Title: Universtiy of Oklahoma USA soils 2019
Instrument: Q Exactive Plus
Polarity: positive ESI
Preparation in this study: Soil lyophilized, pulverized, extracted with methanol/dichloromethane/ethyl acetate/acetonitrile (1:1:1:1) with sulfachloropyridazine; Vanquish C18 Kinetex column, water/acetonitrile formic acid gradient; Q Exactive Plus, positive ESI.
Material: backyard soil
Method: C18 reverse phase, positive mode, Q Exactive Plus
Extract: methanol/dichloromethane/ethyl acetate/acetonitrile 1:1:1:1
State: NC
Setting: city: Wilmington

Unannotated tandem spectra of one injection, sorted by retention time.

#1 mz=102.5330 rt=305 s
• 56.9655,1000
• 79.0184,407
• 88.0235,221
• 70.0130,153

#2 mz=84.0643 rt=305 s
• 56.0502,1000
• 70.0634,253

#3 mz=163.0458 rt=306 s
• 140.0296,1000
• 163.0457,521
• 139.9820,194
• 116.9663,92
• 138.0338,79
• 122.0190,77
• 80.9454,66
• 105.0337,58
• 84.9602,49

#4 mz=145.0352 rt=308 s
• 122.0193,1000
• 145.0351,141
• 97.0079,107
• 78.9975,69
• 121.9662,50
• 60.9871,46
• 104.0088,33

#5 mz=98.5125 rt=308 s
• 56.9655,1000

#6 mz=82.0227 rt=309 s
• 56.9655,1000
• 67.5104,156
• 71.2625,155
• 79.0184,57
• 63.7033,49
• 64.1756,42
• 76.5157,40
• 61.3101,36
• 53.4064,34

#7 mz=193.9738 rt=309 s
• 135.0440,1000
• 58.0658,254
• 107.0493,171

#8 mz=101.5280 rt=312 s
• 56.9655,1000
• 79.0183,475
• 88.0235,165
• 70.0131,159

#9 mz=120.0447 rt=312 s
• 102.0916,1000
• 120.0447,294
• 74.0608,121
• 58.0657,87

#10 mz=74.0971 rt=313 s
• 74.0970,1000
• 56.0502,234
• 57.0343,98
• 57.0705,13
• 50.0045,10

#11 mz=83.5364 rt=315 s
• 56.0502,1000
• 73.0332,268
• 68.9338,262

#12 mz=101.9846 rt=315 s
• 56.9655,1000
• 79.0184,537
• 88.0236,230
• 70.0132,153

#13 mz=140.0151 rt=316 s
• 74.0970,1000
• 56.9655,350
• 116.9720,112
• 114.0895,49
• 57.9354,31

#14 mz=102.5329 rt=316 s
• 56.9655,1000
• 79.0184,385
• 88.0235,206
• 70.0131,107

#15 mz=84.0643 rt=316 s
• 56.0502,1000
• 69.0580,37

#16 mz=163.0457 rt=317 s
• 140.0297,1000
• 163.0456,591
• 139.9821,174
• 116.9661,79
• 138.0335,73
• 122.0192,69
• 105.0336,55
• 80.9455,50
• 84.9602,47

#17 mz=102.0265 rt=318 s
• 56.9655,1000
• 79.0184,471
• 88.0235,207
• 70.0131,111

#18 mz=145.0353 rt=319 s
• 122.0193,1000
• 145.0351,148
• 97.0079,111
• 78.9975,65
• 121.9663,52
• 60.9872,44
• 104.0088,34

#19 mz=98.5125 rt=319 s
• 56.9655,1000

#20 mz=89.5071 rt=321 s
• 72.0813,1000
• 72.0449,125
• 61.0289,60

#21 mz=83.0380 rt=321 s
• 70.5379,1000
• 70.5419,818
• 65.3155,355

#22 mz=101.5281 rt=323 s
• 56.9655,1000
• 79.0183,499
• 88.0235,175
• 70.0131,153

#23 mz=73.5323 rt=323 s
• 56.0502,1000
• 71.0297,575
• 57.0343,345
• 71.0334,157
• 54.7069,145
• 63.5215,143
• 55.9345,118

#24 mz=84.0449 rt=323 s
• 84.0448,1000
• 56.0502,218

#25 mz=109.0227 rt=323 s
• 86.0068,1000
• 56.9656,261
• 67.0550,225
• 77.0016,207
• 109.0226,56
• 56.0503,47
• 82.9845,46
• 69.0763,42
• 87.0088,41

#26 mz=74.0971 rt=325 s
• 74.0970,1000
• 56.0502,240
• 57.0341,105
• 57.0705,14

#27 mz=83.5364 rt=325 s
• 56.0502,1000
• 71.5675,745
• 66.6907,432
• 70.2025,414
• 68.3238,398

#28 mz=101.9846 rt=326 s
• 56.9655,1000
• 79.0184,463
• 88.0236,238
• 70.0131,143

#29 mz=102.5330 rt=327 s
• 56.9655,1000
• 79.0184,329
• 88.0235,182
• 70.0133,61

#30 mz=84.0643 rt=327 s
• 56.0502,1000
• 69.0462,36

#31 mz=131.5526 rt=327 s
• 122.0193,1000
• 99.0036,500
• 86.0968,362
• 97.0078,112
• 80.9931,48
• 78.9975,47
• 104.0088,38
• 69.0704,30

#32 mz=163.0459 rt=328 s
• 140.0297,1000
• 163.0457,670
• 139.9821,172
• 116.9664,97
• 122.0192,72
• 138.0343,62
• 105.0338,57
• 80.9456,48
• 84.9602,37

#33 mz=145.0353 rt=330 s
• 122.0193,1000
• 145.0352,158
• 97.0079,115
• 121.9662,69
• 78.9975,59
• 60.9871,40
• 104.0088,35

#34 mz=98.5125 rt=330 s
• 56.9655,1000

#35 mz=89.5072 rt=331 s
• 72.0813,1000
• 61.0290,102
• 72.0449,93

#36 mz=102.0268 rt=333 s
• 56.9655,1000
• 79.0183,487
• 88.0235,238
• 70.0130,145

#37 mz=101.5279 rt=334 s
• 56.9655,1000
• 79.0183,482
• 88.0235,164
• 70.0131,152
• 59.0610,31

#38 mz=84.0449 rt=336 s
• 84.0448,1000
• 56.0502,178

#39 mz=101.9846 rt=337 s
• 56.9655,1000
• 79.0184,438
• 88.0235,221
• 70.0130,111

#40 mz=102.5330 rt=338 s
• 56.9655,1000
• 79.0183,373
• 88.0235,228
• 70.0132,102

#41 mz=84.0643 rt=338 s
• 56.0502,1000

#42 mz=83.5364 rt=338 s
• 71.0734,1000
• 71.0768,982
• 56.0502,861
• 51.9024,534
• 67.9266,522

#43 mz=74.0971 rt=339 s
• 74.0969,1000
• 56.0502,196
• 57.0342,76
• 57.0704,19

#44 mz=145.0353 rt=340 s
• 122.0194,1000
• 145.0352,195
• 97.0079,122
• 121.9663,77
• 78.9975,63
• 60.9872,48
• 104.0088,35
• 62.9297,33

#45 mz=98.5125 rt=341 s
• 56.9655,1000

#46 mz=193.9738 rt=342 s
• 135.0440,1000
• 58.0658,287
• 107.0493,190

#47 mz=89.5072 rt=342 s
• 72.0814,1000
• 72.0450,125
• 70.0659,88

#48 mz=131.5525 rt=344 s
• 122.0193,1000
• 99.0035,499
• 86.0968,453
• 97.0078,106
• 104.0088,46
• 78.9976,44
• 60.9872,39
• 69.0705,35
• 80.9931,33

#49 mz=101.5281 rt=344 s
• 56.9655,1000
• 79.0183,494
• 88.0235,175
• 70.0131,163
• 59.0610,34

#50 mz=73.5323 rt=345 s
• 56.0502,1000
• 57.0341,643
• 71.6232,290
• 57.3907,115

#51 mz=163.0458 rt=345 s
• 140.0297,1000
• 163.0457,598
• 139.9823,152
• 105.0338,80
• 116.9662,80
• 122.0190,75
• 138.0344,59
• 84.9603,47

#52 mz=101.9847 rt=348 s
• 56.9655,1000
• 79.0184,482
• 88.0236,180
• 70.0131,149

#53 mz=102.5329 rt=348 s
• 56.9655,1000
• 79.0184,368
• 88.0236,163
• 70.0130,116

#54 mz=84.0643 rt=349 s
• 56.0502,1000

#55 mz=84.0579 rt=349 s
• 84.0559,1000
• 56.0502,715
• 71.0593,111

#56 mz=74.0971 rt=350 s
• 74.0969,1000
• 56.0502,182
• 57.0342,71
• 57.0707,15
• 63.0373,10

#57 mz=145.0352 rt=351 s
• 122.0193,1000
• 145.0351,201
• 97.0079,130
• 121.9662,106
• 78.9975,66
• 60.9871,38
• 62.9297,33
• 104.0087,31

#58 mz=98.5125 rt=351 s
• 56.9655,1000

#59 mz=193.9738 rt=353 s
• 135.0440,1000
• 58.0658,237
• 107.0493,170

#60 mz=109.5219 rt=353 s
• 87.0044,1000
• 96.0096,130
• 77.9992,110
• 86.0068,48
• 72.9375,44
• 69.0453,37
• 90.9481,31

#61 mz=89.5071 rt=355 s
• 72.0813,1000
• 61.0292,126
• 72.0448,64
• 56.9605,61

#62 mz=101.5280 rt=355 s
• 56.9655,1000
• 79.0183,472
• 88.0235,168
• 70.0131,149
• 59.0610,42

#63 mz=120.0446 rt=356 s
• 102.0917,1000
• 120.0442,118
• 92.0496,86

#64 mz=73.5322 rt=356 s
• 56.0501,1000
• 57.0342,672
• 71.2844,237
• 71.2877,180
• 66.5940,139

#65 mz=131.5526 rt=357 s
• 122.0193,1000
• 99.0036,506
• 86.0968,478
• 97.0080,108
• 78.9975,59
• 80.9933,49
• 60.9871,34
• 69.0707,34

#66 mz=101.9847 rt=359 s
• 56.9655,1000
• 79.0184,474
• 88.0235,205
• 70.0131,130

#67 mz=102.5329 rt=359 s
• 56.9655,1000
• 79.0183,397
• 88.0234,220
• 70.0131,104

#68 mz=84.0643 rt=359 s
• 56.0502,1000
• 64.8959,46

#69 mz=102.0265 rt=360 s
• 56.9655,1000
• 79.0184,506
• 88.0236,235
• 70.0130,126

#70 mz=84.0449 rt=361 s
• 84.0448,1000
• 56.0502,212

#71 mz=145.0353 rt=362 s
• 122.0193,1000
• 145.0351,215
• 97.0079,122
• 121.9663,108
• 78.9975,67
• 62.9297,52
• 104.0089,43
• 60.9871,33

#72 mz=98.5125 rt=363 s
• 56.9655,1000

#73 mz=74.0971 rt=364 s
• 74.0969,1000
• 56.0502,175
• 57.0342,87
• 57.0705,15
• 70.9438,8

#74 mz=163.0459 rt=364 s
• 140.0297,1000
• 163.0457,681
• 139.9821,234
• 138.0343,115
• 105.0339,99
• 122.0192,85
• 116.9663,82
• 84.9602,66
• 80.9455,39
